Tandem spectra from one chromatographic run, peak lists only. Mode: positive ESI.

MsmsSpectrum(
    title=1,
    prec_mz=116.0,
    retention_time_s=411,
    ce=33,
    mz=[68.9, 69.9, 73.0, 83.0, 83.8, 86.8, 87.9, 96.9, 98.0, 99.0, 115.9],
    abundance=[3, 3, 2, 3, 100, 5, 4, 21, 2, 2, 82]
)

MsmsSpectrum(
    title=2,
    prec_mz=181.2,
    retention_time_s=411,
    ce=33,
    mz=[132.0, 133.0, 134.0, 134.9, 136.0, 149.0, 162.2, 163.0, 164.1],
    abundance=[5, 57, 100, 27, 2, 7, 9, 29, 5]
)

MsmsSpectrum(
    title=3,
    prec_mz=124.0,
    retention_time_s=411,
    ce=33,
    mz=[67.9, 95.0, 105.9, 106.9, 123.9],
    abundance=[5, 3, 5, 100, 63]
)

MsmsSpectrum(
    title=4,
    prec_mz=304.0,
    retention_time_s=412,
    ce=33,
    mz=[199.1, 285.4, 286.9],
    abundance=[18, 3, 100]
)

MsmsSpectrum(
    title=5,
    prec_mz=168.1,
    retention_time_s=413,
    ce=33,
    mz=[83.9, 85.0, 106.9, 109.1, 119.1, 119.9, 120.9, 121.9, 123.0, 124.0, 125.0, 130.0, 131.1, 132.0, 135.0, 136.0, 138.3, 139.0, 140.1, 141.0, 148.0, 149.2, 149.9, 150.9, 153.0, 168.0],
    abundance=[9, 3, 3, 3, 2, 2, 59, 44, 10, 2, 4, 3, 3, 4, 18, 5, 2, 14, 19, 3, 2, 48, 100, 74, 2, 6]
)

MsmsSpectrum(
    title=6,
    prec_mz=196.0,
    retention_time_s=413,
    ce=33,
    mz=[162.9, 163.8, 177.1, 178.0, 179.0, 181.9],
    abundance=[20, 100, 10, 12, 6, 5]
)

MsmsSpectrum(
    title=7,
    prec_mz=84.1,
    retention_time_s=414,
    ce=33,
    mz=[83.9],
    abundance=[100]
)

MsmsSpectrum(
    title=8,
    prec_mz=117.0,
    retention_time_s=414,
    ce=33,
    mz=[60.9, 70.0, 74.0, 83.9, 84.9, 87.8, 97.9, 98.8, 100.0, 117.0],
    abundance=[5, 3, 2, 100, 11, 4, 4, 10, 4, 29]
)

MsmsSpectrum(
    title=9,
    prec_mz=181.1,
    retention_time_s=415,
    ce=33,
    mz=[132.0, 133.1, 134.0, 134.9, 149.0, 161.1, 162.1, 163.0, 164.2],
    abundance=[4, 75, 100, 25, 6, 3, 10, 36, 5]
)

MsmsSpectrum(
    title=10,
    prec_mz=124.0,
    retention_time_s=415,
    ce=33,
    mz=[67.7, 78.9, 95.0, 106.2, 106.9, 124.0],
    abundance=[7, 4, 4, 12, 100, 73]
)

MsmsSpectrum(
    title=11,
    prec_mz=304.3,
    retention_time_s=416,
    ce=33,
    mz=[199.1, 286.8],
    abundance=[14, 100]
)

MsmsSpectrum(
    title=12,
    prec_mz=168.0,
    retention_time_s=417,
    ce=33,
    mz=[84.1, 85.0, 107.0, 121.0, 122.0, 123.0, 130.0, 131.0, 131.9, 134.9, 138.9, 140.0, 149.0, 149.9, 151.1, 168.0],
    abundance=[8, 2, 3, 52, 27, 4, 3, 4, 3, 9, 12, 18, 31, 100, 50, 4]
)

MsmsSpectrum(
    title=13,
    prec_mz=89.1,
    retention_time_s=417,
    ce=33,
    mz=[60.9, 71.0, 88.8],
    abundance=[16, 1, 100]
)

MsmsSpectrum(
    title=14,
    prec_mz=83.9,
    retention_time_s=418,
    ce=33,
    mz=[83.8],
    abundance=[100]
)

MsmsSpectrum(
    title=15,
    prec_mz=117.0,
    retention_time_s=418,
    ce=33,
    mz=[55.9, 60.9, 69.9, 73.9, 83.9, 84.8, 87.8, 88.9, 98.0, 99.0, 100.0, 116.8],
    abundance=[2, 9, 3, 3, 100, 15, 5, 2, 6, 14, 6, 32]
)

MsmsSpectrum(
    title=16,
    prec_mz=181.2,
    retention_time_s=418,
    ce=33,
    mz=[132.1, 133.0, 134.0, 135.1, 149.0, 160.9, 161.9, 163.0, 164.1],
    abundance=[4, 61, 100, 27, 2, 3, 6, 22, 4]
)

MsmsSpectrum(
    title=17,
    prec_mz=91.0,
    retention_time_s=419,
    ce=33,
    mz=[61.9, 72.8, 90.8],
    abundance=[2, 10, 100]
)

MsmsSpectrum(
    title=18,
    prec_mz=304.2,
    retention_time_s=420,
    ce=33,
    mz=[111.0, 199.0, 285.2, 286.3, 286.9],
    abundance=[2, 21, 2, 14, 100]
)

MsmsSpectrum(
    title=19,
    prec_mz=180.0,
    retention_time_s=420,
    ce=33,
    mz=[123.0, 132.1, 133.0, 134.1, 135.1, 137.0, 144.8, 146.9, 151.1, 151.9, 161.0, 162.0, 163.1, 180.0],
    abundance=[5, 19, 64, 46, 11, 2, 3, 4, 8, 3, 14, 17, 100, 3]
)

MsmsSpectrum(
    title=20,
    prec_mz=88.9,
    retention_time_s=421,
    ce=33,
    mz=[60.9, 88.9],
    abundance=[18, 100]
)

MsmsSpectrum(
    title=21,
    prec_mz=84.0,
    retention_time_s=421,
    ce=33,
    mz=[83.9],
    abundance=[100]
)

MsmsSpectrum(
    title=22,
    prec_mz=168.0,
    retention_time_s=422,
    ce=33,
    mz=[84.0, 84.9, 121.0, 122.0, 123.0, 125.0, 130.0, 130.9, 131.9, 138.9, 140.1, 148.9, 149.9, 151.0, 168.0],
    abundance=[5, 2, 56, 31, 5, 4, 4, 2, 3, 10, 16, 28, 100, 49, 3]
)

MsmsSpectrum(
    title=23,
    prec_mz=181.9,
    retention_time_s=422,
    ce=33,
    mz=[133.0, 134.0, 135.0, 136.1, 162.0, 163.2, 164.0, 165.1],
    abundance=[46, 100, 36, 5, 3, 9, 11, 3]
)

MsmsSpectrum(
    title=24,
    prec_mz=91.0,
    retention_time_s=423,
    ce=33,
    mz=[60.8, 62.0, 72.8, 90.9],
    abundance=[1, 2, 12, 100]
)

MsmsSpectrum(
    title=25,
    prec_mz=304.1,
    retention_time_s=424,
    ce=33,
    mz=[199.1, 286.8],
    abundance=[20, 100]
)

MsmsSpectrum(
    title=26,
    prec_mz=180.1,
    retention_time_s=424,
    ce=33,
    mz=[122.9, 132.1, 132.9, 134.0, 135.0, 146.9, 151.0, 151.9, 161.0, 162.0, 163.1, 179.9],
    abundance=[4, 13, 72, 100, 23, 2, 5, 3, 11, 19, 88, 3]
)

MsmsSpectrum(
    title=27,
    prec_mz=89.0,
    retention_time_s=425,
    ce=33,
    mz=[60.9, 71.0, 88.8],
    abundance=[15, 1, 100]
)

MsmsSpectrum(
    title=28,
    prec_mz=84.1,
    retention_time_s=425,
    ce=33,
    mz=[83.9],
    abundance=[100]
)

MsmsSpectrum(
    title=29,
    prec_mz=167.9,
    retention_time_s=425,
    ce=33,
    mz=[83.8, 85.0, 109.0, 120.9, 122.0, 123.2, 124.2, 129.9, 131.0, 132.0, 136.0, 139.0, 139.9, 148.9, 149.9, 151.1, 168.0],
    abundance=[8, 4, 2, 89, 38, 7, 3, 5, 4, 3, 2, 18, 13, 47, 100, 57, 4]
)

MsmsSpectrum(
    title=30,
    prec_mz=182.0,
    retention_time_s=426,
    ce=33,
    mz=[132.9, 134.0, 135.0, 135.9, 161.1, 162.0, 163.2, 163.9, 165.0],
    abundance=[48, 100, 40, 6, 2, 3, 6, 12, 2]
)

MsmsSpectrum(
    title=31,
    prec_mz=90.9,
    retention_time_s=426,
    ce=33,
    mz=[60.9, 61.9, 72.9, 90.9],
    abundance=[1, 2, 10, 100]
)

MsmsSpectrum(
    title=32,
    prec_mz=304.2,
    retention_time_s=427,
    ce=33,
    mz=[199.0, 286.0, 286.8],
    abundance=[16, 3, 100]
)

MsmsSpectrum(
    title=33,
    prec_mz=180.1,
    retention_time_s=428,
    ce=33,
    mz=[123.0, 132.0, 133.0, 134.0, 135.0, 145.1, 146.9, 151.0, 152.0, 161.0, 162.0, 162.9, 180.1],
    abundance=[4, 14, 89, 99, 26, 2, 2, 4, 4, 12, 29, 100, 4]
)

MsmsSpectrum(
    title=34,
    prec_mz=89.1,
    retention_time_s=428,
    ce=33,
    mz=[60.8, 88.9],
    abundance=[20, 100]
)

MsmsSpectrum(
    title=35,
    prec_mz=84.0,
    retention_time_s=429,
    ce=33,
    mz=[83.8],
    abundance=[100]
)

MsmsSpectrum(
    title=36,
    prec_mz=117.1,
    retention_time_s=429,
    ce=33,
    mz=[60.9, 69.9, 71.0, 71.9, 72.9, 74.0, 75.0, 83.9, 84.9, 87.9, 88.9, 98.0, 98.9, 99.9, 117.1],
    abundance=[21, 4, 2, 3, 2, 4, 4, 100, 14, 7, 5, 8, 21, 9, 54]
)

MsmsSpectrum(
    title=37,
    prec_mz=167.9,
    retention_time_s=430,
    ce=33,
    mz=[83.8, 84.7, 109.0, 110.9, 120.9, 121.9, 123.0, 125.0, 130.0, 130.9, 131.9, 136.1, 139.1, 140.0, 148.9, 149.9, 151.1, 168.1],
    abundance=[10, 3, 3, 2, 100, 41, 5, 3, 7, 4, 6, 3, 23, 20, 59, 80, 48, 5]
)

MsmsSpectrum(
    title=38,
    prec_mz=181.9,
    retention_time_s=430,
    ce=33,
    mz=[133.0, 133.9, 135.0, 136.0, 161.1, 162.0, 163.2, 163.9, 165.1],
    abundance=[49, 100, 37, 5, 2, 3, 7, 12, 3]
)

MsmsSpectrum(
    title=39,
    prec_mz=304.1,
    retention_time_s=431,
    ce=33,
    mz=[111.0, 199.1, 285.5, 286.5, 287.1],
    abundance=[2, 26, 4, 34, 100]
)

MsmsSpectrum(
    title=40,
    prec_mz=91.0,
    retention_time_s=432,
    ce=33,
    mz=[60.9, 62.0, 63.1, 72.9, 90.8],
    abundance=[1, 1, 1, 15, 100]
)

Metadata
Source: Nicotiana tabacum
Material: leaf
Strain: White Burley
Method: LC-MS positive ion mode, Thermo LTQ
Study: M-CMV infected Nicotiana tabacum
Accession: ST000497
